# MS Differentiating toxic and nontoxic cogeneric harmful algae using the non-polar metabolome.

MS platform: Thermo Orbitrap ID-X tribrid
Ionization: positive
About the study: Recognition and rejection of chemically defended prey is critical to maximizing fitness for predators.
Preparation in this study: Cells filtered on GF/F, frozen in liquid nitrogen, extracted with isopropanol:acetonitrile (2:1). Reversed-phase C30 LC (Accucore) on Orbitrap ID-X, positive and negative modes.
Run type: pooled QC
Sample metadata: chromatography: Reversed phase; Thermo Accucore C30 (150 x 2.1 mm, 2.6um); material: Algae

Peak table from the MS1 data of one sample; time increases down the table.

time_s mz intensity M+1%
149 902.395 2.6e6 67
149 746.557 1.9e6 50
149 742.526 1.7e6 61
149 760.573 1.4e6 44
149 972.473 1.1e6 51
149 409.452 1.0e6 31
149 878.615 8.6e5 82
149 986.488 8.2e5 60
149 883.570 7.5e5 -
149 494.405 7.4e5 -
149 910.556 7.1e5 50
149 642.494 6.4e5 -
150 888.599 4.1e6 62
150 664.479 2.6e6 40
150 930.426 1.3e6 88
150 713.462 1.1e6 -
150 715.460 9.9e5 45
150 760.536 7.6e5 -
150 564.447 6.9e5 -
150 885.368 5.9e5 42
150 816.599 5.7e5 -
150 764.487 3.5e6 54
150 554.463 3.0e6 31
150 886.583 2.6e6 62
150 656.452 1.1e6 -
150 606.440 9.6e5 -
150 705.434 9.1e5 -
150 770.557 8.9e5 55
150 512.467 8.8e5 42
150 484.436 7.8e5 34
151 788.567 4.2e6 58
151 652.500 2.1e6 32
151 700.479 1.4e6 61
151 844.594 7.6e5 41
151 404.373 6.8e5 -
151 619.418 6.0e5 -
151 409.329 1.9e6 22
151 756.541 1.2e6 38
151 940.651 6.3e5 50
151 317.248 5.9e5 -
152 510.436 3.4e6 27
152 431.384 2.4e6 25
152 868.570 1.1e6 -
152 780.541 7.5e5 55
152 500.374 3.1e6 35
152 728.510 2.4e6 51
152 473.431 7.3e5 -
152 854.614 6.5e5 65
152 326.378 6.1e5 -
152 950.635 5.9e5 60
152 505.329 5.7e5 -
153 466.410 3.7e6 28
153 786.552 2.7e6 48
153 962.649 2.2e6 59
153 917.591 1.7e6 51
153 934.617 1.6e6 47
153 471.366 6.8e5 -
153 852.620 5.9e5 43
153 494.442 5.6e5 -
153 608.473 1.5e6 29
154 312.326 1.4e6 29
154 714.446 1.3e6 35
154 730.526 1.0e6 36
154 658.468 8.5e5 -
154 522.437 6.3e5 -
154 422.384 2.2e6 23
154 830.578 1.7e6 48
154 848.588 1.4e6 -
154 405.358 8.9e5 30
154 772.573 6.6e5 49
154 640.457 5.7e5 46
155 926.636 1.7e6 71
155 702.494 1.7e6 44
155 838.604 1.7e6 42
155 584.418 9.2e5 19
155 728.568 8.0e5 39
155 427.339 7.7e5 -
155 834.610 7.4e5 61
155 802.477 6.6e5 48
155 682.468 6.3e5 49
155 972.549 5.5e5 81
156 776.462 2.5e6 41
156 1875.071 2.3e6 97
156 395.388 2.2e6 27
156 974.584 1.6e6 63
156 852.599 1.1e6 67
156 546.437 1.0e6 -
156 412.415 8.5e5 -
157 678.494 1.8e6 41
157 378.358 1.6e6 24
157 361.331 1.5e6 25
157 766.526 1.1e6 59
157 293.248 6.5e5 -
157 828.547 5.8e5 62
157 436.342 2.0e6 -
157 806.557 1.4e6 59
157 776.438 1.3e6 34
157 767.509 1.1e6 43
157 703.508 7.3e5 -
157 564.447 7.2e5 -
157 706.526 6.8e5 -
158 478.389 1.3e6 -
158 683.450 1.2e6 36
158 478.410 1.1e6 21
158 681.495 7.8e5 46
158 826.532 6.7e5 45
158 482.457 6.4e5 36
158 492.405 5.9e5 -
158 414.442 5.7e5 -
158 992.682 4.0e6 73
158 936.569 2.6e6 71
158 826.604 2.0e6 52
158 806.534 2.0e6 43
158 744.541 1.7e6 34
158 753.612 1.3e6 -
158 455.334 1.2e6 -
158 730.245 1.1e6 52
158 385.390 1.0e6 -
158 789.636 9.9e5 42
158 1878.089 8.7e5 -
158 342.350 8.7e5 -
158 284.295 8.6e5 -
158 465.430 6.6e5 44
158 848.513 6.4e5 -
159 363.335 4.1e6 18
159 704.510 2.3e6 -
159 703.680 2.3e6 42
159 818.578 1.2e6 58
159 343.263 1.2e6 -
159 854.635 9.8e5 50
159 880.594 8.5e5 54
159 657.497 7.9e5 44
159 754.526 7.8e5 -
159 922.560 7.3e5 -
159 568.478 5.8e5 -
159 1051.828 5.7e5 44
159 733.465 4.3e6 42
159 607.436 1.6e6 48
159 684.484 1.1e6 -
159 1018.646 1.0e6 70
159 1884.057 8.8e5 -
159 755.521 8.4e5 48
159 439.378 7.9e5 -
159 769.489 7.0e5 -
159 974.564 6.5e5 -
159 806.569 6.2e5 -
159 661.487 5.8e5 -
160 812.604 1.1e6 41
160 757.545 8.4e5 -
160 1032.662 8.2e5 71
160 1803.574 7.1e5 -
161 788.568 4.6e6 52
161 868.570 1.3e6 83
161 726.552 1.2e6 46
161 990.703 1.1e6 90
161 1709.011 1.1e6 102
161 880.540 7.3e5 43
161 333.242 7.0e5 -
161 822.529 6.0e5 58
161 977.654 5.6e5 -
161 368.425 4.6e6 32
161 976.599 2.9e6 66
161 708.484 2.3e6 41
161 766.583 2.0e6 52
161 798.588 1.5e6 41
161 875.584 1.4e6 35
161 1885.061 7.6e5 90
161 666.473 7.3e5 41
161 1879.604 5.6e5 159
162 756.541 1.4e6 -
162 593.442 1.2e6 34
162 660.484 1.2e6 -
162 173.449 7.1e5 -
162 654.494 6.9e5 42
162 668.489 6.9e5 34
162 502.410 6.7e5 -
162 902.509 6.2e5 28
162 748.536 1.1e6 49
162 561.415 8.6e5 -
163 792.541 4.8e6 59
163 583.415 4.5e6 33
163 828.599 3.1e6 54
163 656.510 2.9e6 37
163 698.557 2.1e6 38
163 730.583 1.9e6 47
163 724.557 7.8e5 52
163 538.145 7.6e5 -
163 654.515 7.0e5 -
163 770.557 7.0e5 56
163 611.452 6.6e5 40
163 713.439 6.1e5 -
163 582.407 6.0e5 -
163 1124.824 6.0e5 -
163 869.648 5.6e5 40
163 416.373 3.2e6 16
163 436.342 3.1e6 24
163 413.266 3.1e6 36
163 633.434 3.0e6 35
163 393.298 2.7e6 21
163 866.635 1.7e6 53
163 712.573 1.5e6 50
163 478.389 1.4e6 40
163 492.405 8.2e5 43
163 800.567 6.8e5 69
163 665.439 6.0e5 47
163 810.573 5.8e5 56
164 279.159 5.9e5 -
164 760.647 4.8e6 51
164 746.596 2.0e6 -
164 708.416 1.9e6 37
164 715.455 1.8e6 47
164 722.431 1.5e6 39
164 741.640 1.4e6 -
164 666.369 1.3e6 48
164 764.606 1.3e6 -
164 402.339 1.1e6 -
164 388.342 1.1e6 -
164 864.656 9.9e5 49
164 955.539 9.2e5 -
164 540.499 8.2e5 42
164 714.552 7.7e5 40
164 610.489 6.9e5 -
164 697.444 6.8e5 46
164 647.429 6.6e5 52
164 788.678 6.2e5 -
164 625.425 6.0e5 60
165 381.298 4.2e6 21
165 647.450 2.2e6 32
165 621.311 2.1e6 32
165 643.293 1.6e6 47
165 739.606 1.5e6 -
165 759.651 1.2e6 -
165 777.455 1.0e6 -
165 396.347 8.4e5 -
165 359.316 7.8e5 29
165 694.466 6.4e5 -
165 699.460 5.8e5 -
165 578.445 5.6e5 -
165 764.568 5.6e5 43
165 710.499 4.5e6 41
165 772.500 3.2e6 51
165 1150.794 1.2e6 89
165 680.531 7.4e5 -
165 1717.046 6.4e5 99
166 732.541 1.8e6 40
166 904.524 1.0e6 48
166 696.484 8.8e5 54
167 868.594 1.4e6 53
167 810.496 1.3e6 52
167 811.511 1.0e6 -
167 760.500 1.0e6 -
167 749.461 6.8e5 45
167 851.563 6.1e5 -
167 758.554 5.7e5 49
167 805.429 5.7e5 48
167 331.227 3.5e6 -
167 1555.921 3.4e6 115
167 767.474 2.2e6 51
167 1741.050 2.2e6 132
167 694.504 1.7e6 50
167 854.578 1.6e6 53
168 642.494 1.7e6 47
168 956.682 1.1e6 55
168 662.499 8.2e5 43
168 848.625 6.7e5 50
168 749.462 6.6e5 47
168 738.531 6.0e5 53
168 754.477 4.1e6 41
168 756.541 3.5e6 59
168 728.568 2.5e6 48
168 794.556 2.4e6 52
168 692.489 1.5e6 55
168 979.539 8.8e5 67
168 886.583 7.7e5 -
168 610.468 7.5e5 46
168 675.462 7.4e5 -
168 948.719 6.7e5 47
169 806.557 3.3e6 46
169 786.551 1.3e6 42
169 848.615 9.6e5 35
169 622.504 6.8e5 -
169 680.510 5.8e5 54
169 367.336 1.2e6 30
169 670.526 8.6e5 48
169 656.510 8.5e5 43
169 636.505 5.7e5 -
170 478.389 9.2e5 -
170 934.641 6.1e5 69
170 360.326 6.0e5 -
170 800.604 8.8e5 -
170 734.557 7.4e5 38
170 860.667 6.5e5 -
170 946.641 6.4e5 61
170 864.575 6.1e5 63
170 1006.698 6.0e5 -
170 884.667 5.7e5 -
170 850.583 5.5e5 -
171 774.516 4.1e6 47
171 700.536 2.9e6 41
171 874.640 1.0e6 56
171 706.526 8.3e5 52
171 1002.596 5.6e5 52
172 736.515 2.2e6 -
172 784.573 1.7e6 38
172 983.574 1.1e6 86
172 904.724 7.8e5 74
172 868.651 1.9e6 55
172 769.489 1.9e6 41
172 635.467 7.8e5 40
172 623.536 7.7e5 -
172 173.449 6.6e5 -
173 1935.165 4.7e6 137
173 1559.952 4.6e6 110
173 333.242 3.0e6 21
173 1004.631 2.4e6 47
173 750.552 1.4e6 55
173 856.594 1.4e6 67
173 870.609 1.2e6 -
173 574.468 1.1e6 35
173 902.614 8.9e5 -
173 1568.054 7.4e5 103
173 1377.968 6.8e5 74
173 1046.678 6.2e5 65
173 744.541 3.3e6 46
173 688.536 2.5e6 50
173 866.672 1.9e6 62
173 340.357 1.8e6 19
173 1750.035 1.2e6 87
174 712.515 3.6e6 45
174 988.599 2.0e6 48
174 850.560 1.9e6 51
174 737.519 9.9e5 -
174 905.575 7.6e5 -
174 437.483 3.6e6 33
174 612.484 1.1e6 52
174 720.520 1.0e6 59
174 840.640 8.3e5 69
174 530.442 7.9e5 -
174 812.512 6.7e5 48
175 696.520 1.3e6 57
175 788.567 1.3e6 -
175 354.409 1.2e6 -
175 1000.599 9.1e5 63
175 776.568 6.2e5 79
175 804.264 1.5e6 62
175 975.667 1.1e6 -
175 880.651 1.0e6 58
175 830.578 9.9e5 52
175 740.546 7.3e5 56
175 416.373 7.2e5 -
175 640.515 7.2e5 49
175 724.551 6.3e5 47
176 780.493 3.8e6 39
176 772.573 1.8e6 60
176 958.698 1.3e6 70
176 728.589 6.3e5 51
177 612.164 1.8e6 41
177 875.636 1.6e6 37
177 436.342 8.6e5 37
177 958.558 7.5e5 -
177 759.661 9.1e5 66
178 796.615 2.0e6 48
178 414.442 1.0e6 21
178 846.609 2.7e6 59
178 871.620 1.6e6 71
178 391.366 1.1e6 20
178 442.473 7.5e5 -
178 710.578 6.5e5 45
178 413.421 5.7e5 29
178 825.584 5.6e5 46
179 793.486 2.2e6 46
179 767.486 9.9e5 61
179 855.594 6.2e5 61
179 790.562 1.6e6 60
179 720.541 1.5e6 50
179 816.562 6.9e5 48
180 706.719 1.2e6 35
180 1163.881 9.8e5 83
180 1006.698 7.5e5 62
180 1228.705 6.5e5 72
180 1607.028 3.8e6 106
180 1611.983 2.0e6 97
180 633.451 1.8e6 38
180 815.586 1.1e6 -
180 732.541 1.0e6 53
180 838.527 8.1e5 82
180 839.542 7.6e5 -
181 574.468 4.9e6 29
181 801.553 3.6e6 50
181 752.567 3.1e6 40
181 771.589 2.7e6 57
181 746.536 2.1e6 54
181 974.648 1.3e6 71
181 621.473 9.6e5 49
181 882.609 9.5e5 46
181 774.567 8.3e5 61
181 1652.024 7.8e5 -
181 795.505 6.7e5 -
181 1751.052 6.7e5 136
182 752.589 2.8e6 48
